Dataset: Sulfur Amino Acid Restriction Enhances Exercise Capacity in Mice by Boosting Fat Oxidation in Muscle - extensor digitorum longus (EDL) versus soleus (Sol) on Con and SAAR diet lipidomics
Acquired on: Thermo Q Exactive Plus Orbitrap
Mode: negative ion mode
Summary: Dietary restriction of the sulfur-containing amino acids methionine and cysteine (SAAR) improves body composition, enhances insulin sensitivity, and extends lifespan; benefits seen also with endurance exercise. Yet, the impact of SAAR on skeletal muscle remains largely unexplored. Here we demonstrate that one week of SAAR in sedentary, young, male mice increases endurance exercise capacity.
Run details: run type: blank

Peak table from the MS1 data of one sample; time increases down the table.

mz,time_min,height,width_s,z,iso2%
339.002,7.97,4.2e4,18,-,-
607.425,7.97,3.3e4,12,1,-
731.432,7.97,2.7e4,12,1,-
374.292,7.97,2.2e4,10,-,-
233.924,7.97,1.3e4,134,-,-
367.232,7.99,2.4e4,28,-,-
383.317,7.99,1.2e4,15,-,-
313.275,8.02,5.4e4,12,-,-
452.294,8.02,4.3e4,10,-,-
416.318,8.02,3.9e4,9,-,-
655.464,8.02,2.7e4,12,-,-
483.370,8.02,2.7e4,50,-,-
339.254,8.02,2.1e4,48,-,-
576.300,8.02,2.0e4,6,-,-
364.286,8.02,1.3e4,19,-,-
455.338,8.04,4.1e4,41,-,-
281.213,8.04,2.8e4,46,-,-
343.285,8.04,2.6e4,16,-,-
339.396,8.04,2.5e4,21,-,-
451.343,8.04,2.0e4,27,-,-
267.124,8.04,1.2e4,36,-,-
238.969,8.04,1.1e4,42,-,-
509.385,8.04,1.0e4,37,-,-
293.213,8.07,5.4e4,25,1,-
428.338,8.07,2.2e4,24,-,-
432.051,8.07,1.2e4,13,-,-
317.213,8.07,1.1e4,9,-,-
483.297,8.09,1.5e4,14,-,-
503.323,8.09,1.4e4,18,-,-
323.260,8.09,1.1e4,7,-,-
357.149,8.12,2.1e4,6,-,-
392.258,8.12,1.6e4,13,-,-
351.221,8.12,1.5e4,11,-,-
236.953,8.12,1.1e4,31,-,-
363.222,8.14,5.0e4,12,-,-
525.380,8.14,1.7e4,34,-,-
257.688,8.14,1.4e4,39,-,-
299.114,8.14,1.1e4,69,-,-
521.364,8.17,4.4e4,8,-,-
799.011,8.17,2.4e4,12,-,-
200.859,8.17,1.6e4,129,-,-
713.507,8.17,1.6e4,8,-,-
309.146,8.17,1.3e4,14,-,-
367.214,8.17,1.1e4,9,-,-
458.086,8.17,9.2e3,14,-,-
225.186,8.19,9.1e3,11,-,-
395.246,8.22,1.6e4,15,-,-
237.077,8.22,1.2e4,57,-,-
343.213,8.22,1.1e4,26,-,-
245.140,8.22,1.1e4,15,-,-
371.208,8.22,9.6e3,30,-,-
773.392,8.24,3.2e4,11,1,-
431.228,8.24,2.0e4,54,-,-
329.270,8.24,1.7e4,24,-,-
325.275,8.27,4.1e4,15,-,-
430.390,8.27,2.7e4,11,-,-
489.278,8.27,1.8e4,10,-,-
261.150,8.27,1.7e4,33,-,-
583.422,8.27,1.1e4,16,-,-
236.988,8.29,5.2e4,9,-,-
257.155,8.29,3.4e4,7,-,-
238.985,8.29,3.1e4,9,-,-
439.343,8.29,2.2e4,24,-,-
231.139,8.29,1.3e4,6,-,-
381.247,8.29,1.2e4,15,-,-
313.838,8.29,1.1e4,62,-,-
401.218,8.29,9.3e3,7,-,-
234.150,8.34,2.5e4,10,-,-
305.176,8.34,2.3e4,20,-,-
317.212,8.34,1.2e4,23,-,-
371.172,8.34,1.1e4,21,-,-
223.098,8.34,1.1e4,27,-,-
257.953,8.34,1.0e4,24,-,-
228.161,8.34,8.6e3,15,-,-
263.166,8.37,3.2e4,27,-,-
314.115,8.37,1.7e4,7,-,-
407.317,8.37,1.4e4,10,-,-
381.010,8.37,9.7e3,35,-,-
791.382,8.39,2.1e4,10,-,-
511.401,8.39,1.8e4,51,-,-
455.266,8.39,1.7e4,9,-,-
541.412,8.39,1.1e4,30,-,-
209.082,8.39,1.1e4,59,-,-
495.370,8.39,9.5e3,24,-,-
397.333,8.42,4.7e4,24,-,-
240.059,8.42,4.2e4,7,-,-
241.057,8.42,3.2e4,7,-,-
413.328,8.42,2.2e4,21,-,-
665.356,8.42,1.9e4,65,-,-
314.928,8.42,1.7e4,148,-,-
235.979,8.42,1.2e4,93,-,-
263.994,8.42,1.1e4,66,-,-
527.256,8.42,1.1e4,17,-,-
337.275,8.44,3.1e4,15,-,-
548.417,8.44,2.6e4,10,-,-
201.905,8.44,1.3e4,29,-,-
323.260,8.44,1.2e4,6,-,-
551.033,8.44,9.4e3,42,-,-
427.343,8.47,5.3e4,13,-,-
365.237,8.47,3.8e4,12,-,-
341.306,8.47,3.1e4,12,-,-
411.349,8.47,3.0e4,12,-,-
211.171,8.47,2.5e4,33,-,-
343.827,8.47,1.0e4,51,-,-
435.297,8.49,1.9e4,9,-,-
267.160,8.49,1.2e4,26,-,-
398.982,8.49,1.1e4,24,-,-
442.362,8.49,1.1e4,9,-,-
228.205,8.49,8.9e3,10,-,-
412.343,8.52,5.5e4,14,1,-
271.192,8.52,5.1e4,14,-,-
453.359,8.52,2.1e4,30,-,-
433.281,8.52,2.0e4,15,-,-
404.294,8.52,1.6e4,8,-,-
437.364,8.52,1.5e4,15,-,-
445.244,8.52,1.1e4,18,-,-
489.278,8.54,2.0e4,12,-,-
350.307,8.54,1.6e4,8,-,-
430.054,8.54,1.6e4,39,-,-
421.294,8.54,1.5e4,12,-,-
426.323,8.54,1.2e4,11,-,-
752.580,8.54,1.0e4,6,-,-
395.263,8.54,1.0e4,11,-,-
775.622,8.57,5.3e4,14,-,-
409.263,8.57,2.3e4,11,-,-
453.289,8.57,1.3e4,9,-,-
779.599,8.57,1.2e4,9,-,-
437.291,8.57,9.6e3,6,-,-
441.359,8.59,3.2e4,18,-,-
265.163,8.59,1.0e4,15,-,-
231.124,8.59,9.4e3,21,-,-
288.877,8.59,8.8e3,9,-,-
451.307,8.62,9.9e3,12,-,-
297.048,8.62,9.7e3,14,-,-
301.166,8.64,2.9e4,15,-,-
420.289,8.64,1.7e4,12,-,-
357.156,8.64,1.2e4,72,-,-
299.251,8.64,1.1e4,33,-,-
241.072,8.64,1.1e4,12,-,-
378.090,8.64,9.9e3,8,-,-
651.951,8.64,8.4e3,11,-,-
409.333,8.67,5.8e4,14,1,-
534.381,8.67,2.1e4,9,-,-
525.417,8.67,1.6e4,64,-,-
236.871,8.67,9.2e3,18,-,-
205.160,8.69,3.4e4,18,-,-
355.322,8.69,2.5e4,12,-,-
325.166,8.69,1.5e4,11,-,-
648.954,8.69,1.1e4,30,-,-
343.177,8.69,1.0e4,36,-,-
402.323,8.72,3.9e4,12,-,-
483.297,8.72,1.5e4,15,-,-
309.244,8.72,1.4e4,68,-,-
493.390,8.72,1.1e4,20,-,-
497.385,8.74,2.9e4,18,-,-
386.198,8.74,2.9e4,9,-,-
236.953,8.74,1.1e4,27,-,-
381.301,8.74,9.6e3,21,-,-
459.296,8.77,9.7e3,32,-,-
383.317,8.79,4.7e4,12,-,-
319.228,8.79,1.9e4,15,-,-
429.286,8.79,1.8e4,21,-,-
447.065,8.79,1.7e4,23,-,-
646.954,8.79,1.5e4,86,-,-
650.950,8.79,1.5e4,88,-,-
460.083,8.79,1.1e4,18,-,-
233.861,8.79,1.1e4,24,-,-
238.969,8.79,1.0e4,17,-,-
343.249,8.79,9.0e3,12,-,-
523.401,8.79,8.2e3,11,-,-
432.051,8.82,1.9e4,11,-,-
385.296,8.82,1.2e4,21,-,-
655.528,8.82,1.2e4,11,-,-
441.252,8.82,1.2e4,44,-,-
503.230,8.82,1.1e4,15,-,-
331.177,8.82,9.4e3,23,-,-
399.889,8.82,9.0e3,18,-,-
495.216,8.82,8.8e3,12,-,-
467.375,8.84,4.9e4,17,1,-
351.216,8.84,3.3e4,12,-,-
391.253,8.84,3.3e4,11,-,-
410.327,8.84,2.5e4,11,-,-
430.054,8.84,2.2e4,11,-,-
200.174,8.84,2.1e4,11,-,-
350.307,8.84,1.6e4,14,-,-
275.150,8.84,1.1e4,45,-,-
301.817,8.84,8.9e3,27,-,-
339.145,8.84,8.8e3,29,-,-
329.125,8.84,8.2e3,15,-,-
711.009,8.87,1.9e4,101,-,-
423.348,8.87,1.8e4,23,-,-
397.296,8.87,8.6e3,11,-,-
567.428,8.89,1.4e4,20,-,-
386.092,8.89,1.3e4,8,-,-
336.231,8.89,1.0e4,6,-,-
289.130,8.89,8.9e3,24,-,-
295.119,8.89,8.7e3,12,-,-
237.114,8.89,8.6e3,12,-,-
421.188,8.89,8.6e3,23,-,-
278.177,8.92,1.3e4,23,-,-
458.086,8.92,1.2e4,42,-,-
312.255,8.92,1.1e4,6,-,-
267.144,8.92,9.7e3,46,-,-
220.147,8.92,8.4e3,12,-,-
331.846,8.94,1.3e4,32,-,-
257.687,8.94,1.3e4,66,-,-
638.147,8.94,1.2e4,6,-,-
753.578,8.94,1.1e4,12,-,-
435.312,8.94,9.7e3,12,-,-
490.995,8.99,8.8e3,33,-,-
507.086,9.02,2.8e4,10,-,-
323.260,9.02,2.4e4,46,-,-
481.390,9.02,1.5e4,34,-,-
343.249,9.02,1.4e4,21,-,-
203.023,9.02,1.1e4,101,-,-
503.205,9.02,9.9e3,12,-,-
250.153,9.02,8.9e3,12,-,-
240.059,9.04,3.0e4,9,-,-
241.057,9.04,2.7e4,9,-,-
397.333,9.04,2.2e4,24,-,-
314.078,9.04,1.7e4,6,-,-
343.140,9.04,1.3e4,45,-,-
642.139,9.04,1.2e4,6,-,-
287.150,9.04,1.1e4,80,-,-
279.124,9.04,8.4e3,29,-,-
598.131,9.07,4.3e4,9,1,28
461.268,9.07,4.3e4,13,1,28
355.286,9.07,3.7e4,22,-,-
488.287,9.07,3.0e4,15,-,-
367.322,9.07,2.5e4,16,-,-
321.244,9.07,1.3e4,9,-,-
467.853,9.07,1.2e4,33,-,-
208.098,9.07,1.0e4,35,-,-
460.082,9.07,9.5e3,15,-,-
291.161,9.07,9.5e3,6,-,-
353.232,9.09,1.7e4,13,-,-
396.093,9.09,1.3e4,7,-,-
263.940,9.09,1.2e4,72,-,-
333.800,9.09,1.0e4,59,-,-
440.950,9.12,1.2e4,109,-,-
399.889,9.12,1.1e4,16,-,-
495.216,9.12,9.7e3,12,-,-
398.982,9.12,8.0e3,9,-,-
553.911,9.14,1.2e4,13,-,-
437.364,9.17,2.0e4,24,-,-
405.268,9.17,1.5e4,9,-,-
229.181,9.17,1.0e4,21,-,-
276.932,9.17,9.8e3,34,-,-
365.269,9.17,9.6e3,24,-,-
439.380,9.19,3.4e4,13,-,-
455.375,9.19,2.0e4,16,-,-
425.291,9.19,1.4e4,18,-,-
553.448,9.19,1.2e4,21,-,-
358.881,9.19,8.2e3,13,-,-
469.390,9.22,4.5e4,16,1,-
448.320,9.22,4.3e4,12,1,29
485.397,9.22,4.3e4,10,-,-
453.395,9.22,2.1e4,16,-,-
304.935,9.22,1.2e4,41,-,-
415.198,9.22,9.7e3,13,-,-
273.832,9.22,9.4e3,12,-,-
383.354,9.24,2.6e4,12,-,-
245.984,9.24,9.5e3,12,-,-
271.083,9.24,9.3e3,24,-,-
434.144,9.24,9.2e3,7,-,-
295.190,9.27,1.3e4,13,-,-
484.409,9.27,1.0e4,12,-,-
214.190,9.29,4.2e4,21,-,-
369.265,9.29,1.1e4,25,-,-
319.879,9.29,8.2e3,21,-,-
209.118,9.29,8.1e3,21,-,-
731.609,9.32,4.7e4,10,1,36
758.628,9.32,3.9e4,10,-,-
379.322,9.32,2.2e4,15,-,-
297.186,9.34,1.8e4,7,-,-
445.318,9.34,1.3e4,7,-,-
383.168,9.34,1.2e4,28,-,-
371.172,9.34,1.1e4,42,-,-
479.411,9.34,1.1e4,16,-,-
241.072,9.34,1.0e4,33,-,-
857.627,9.37,1.6e4,9,-,-
440.884,9.37,1.4e4,105,-,-
471.333,9.37,1.3e4,18,-,-
239.166,9.37,1.2e4,63,-,-
236.871,9.37,1.2e4,67,-,-
863.066,9.37,1.1e4,12,-,-
401.219,9.37,1.0e4,13,-,-
554.284,9.37,1.0e4,36,-,-
441.359,9.37,9.9e3,7,-,-
373.011,9.37,9.9e3,28,-,-
743.381,9.37,9.9e3,51,-,-
437.268,9.39,4.6e4,15,1,31
483.406,9.39,2.8e4,22,-,-
275.202,9.39,1.9e4,21,-,-
495.406,9.39,1.6e4,39,-,-
522.887,9.39,1.5e4,150,-,-
257.949,9.39,1.5e4,37,-,-
734.570,9.39,1.4e4,7,-,-
263.890,9.39,1.1e4,51,-,-
481.893,9.39,1.1e4,28,-,-
503.205,9.39,9.7e3,13,-,-
285.098,9.39,8.4e3,7,-,-
430.328,9.42,2.5e4,9,-,-
403.310,9.42,2.1e4,10,-,-
567.463,9.42,1.3e4,31,-,-
288.877,9.42,1.1e4,12,-,-
484.891,9.42,9.7e3,13,-,-
355.856,9.44,1.2e4,21,-,-
424.178,9.44,9.9e3,13,-,-
553.912,9.47,1.4e4,35,-,-
401.291,9.47,1.2e4,18,-,-
451.380,9.49,4.0e4,16,-,-
369.301,9.49,3.7e4,16,-,-
317.124,9.49,1.1e4,12,-,-
263.165,9.49,1.0e4,19,-,-
343.827,9.49,9.5e3,15,-,-
695.314,9.52,3.2e4,10,-,-
397.369,9.52,1.9e4,7,-,-
245.140,9.52,1.1e4,41,-,-
208.098,9.52,9.9e3,10,-,-
290.874,9.52,8.5e3,9,-,-
460.044,9.54,2.1e4,7,-,-
301.145,9.54,1.7e4,148,-,-
349.275,9.54,1.3e4,7,-,-
655.944,9.54,1.1e4,18,-,-
323.221,9.54,1.1e4,9,-,-
365.268,9.54,1.0e4,16,-,-
381.205,9.57,4.8e4,9,-,-
383.317,9.57,3.3e4,15,-,-
462.041,9.57,1.8e4,7,-,-
239.068,9.57,1.1e4,10,-,-
415.234,9.57,9.3e3,19,-,-
535.437,9.57,9.2e3,9,-,-
433.332,9.59,2.9e4,10,-,-
251.202,9.59,2.8e4,16,-,-
395.353,9.61,5.2e4,12,1,-
585.365,9.61,1.9e4,12,-,-
443.302,9.61,1.5e4,58,-,-
284.130,9.61,1.3e4,28,-,-
441.252,9.61,1.1e4,30,-,-
421.187,9.61,9.9e3,12,-,-
430.354,9.64,4.5e4,10,-,-
425.364,9.64,3.9e4,15,-,-
473.312,9.64,2.7e4,16,-,-
412.162,9.64,1.9e4,150,-,-
731.594,9.64,1.8e4,12,-,-
506.292,9.64,1.5e4,6,-,-
587.290,9.64,1.3e4,7,-,-
541.300,9.64,1.2e4,9,-,-
539.432,9.66,2.7e4,19,-,-
571.386,9.66,2.7e4,24,-,-
255.691,9.66,1.3e4,72,-,-
572.417,9.66,1.3e4,9,-,-
313.275,9.66,1.3e4,28,-,-
267.124,9.66,1.2e4,83,-,-
237.150,9.66,9.3e3,19,-,-
457.318,9.69,4.4e4,12,-,-
509.421,9.69,4.1e4,19,1,-
314.242,9.69,2.0e4,24,-,-
355.322,9.69,1.3e4,6,-,-
743.380,9.69,1.1e4,9,-,-
490.148,9.69,1.0e4,13,-,-
418.902,9.71,1.7e4,142,-,-
224.827,9.71,1.7e4,84,-,-
433.260,9.71,1.4e4,12,-,-
301.202,9.71,1.4e4,23,-,-
233.191,9.71,1.2e4,9,-,-
347.171,9.71,1.0e4,22,-,-
387.166,9.71,9.5e3,13,-,-
748.585,9.74,4.4e4,12,1,-
531.430,9.74,2.6e4,10,-,-
721.564,9.74,2.1e4,13,1,-
438.177,9.74,1.5e4,97,-,-
200.950,9.74,1.3e4,122,-,-
214.145,9.74,1.3e4,22,-,-
286.000,9.74,1.2e4,16,-,-
287.150,9.74,1.2e4,31,-,-
275.150,9.74,1.1e4,15,-,-
231.124,9.74,9.7e3,58,-,-
551.032,9.74,9.4e3,12,-,-
558.449,9.76,4.2e4,10,-,-
481.427,9.76,2.5e4,12,-,-
237.871,9.76,2.2e4,148,-,-
384.943,9.76,1.9e4,142,-,-
631.506,9.76,1.8e4,7,-,-
343.176,9.76,1.2e4,25,-,-
579.394,9.76,1.1e4,21,-,-
229.072,9.76,8.6e3,22,-,-
389.291,9.79,5.1e4,10,1,-
737.640,9.79,4.3e4,15,1,-
239.060,9.79,3.9e4,10,-,-
314.078,9.79,3.1e4,7,-,-
224.028,9.79,2.1e4,13,-,-
713.598,9.79,2.1e4,12,-,-
315.075,9.79,2.0e4,9,-,-
298.047,9.79,1.9e4,6,-,-
655.160,9.79,1.8e4,6,-,-
634.481,9.79,1.8e4,7,-,-
734.019,9.79,1.4e4,6,-,-
233.861,9.79,1.3e4,55,-,-
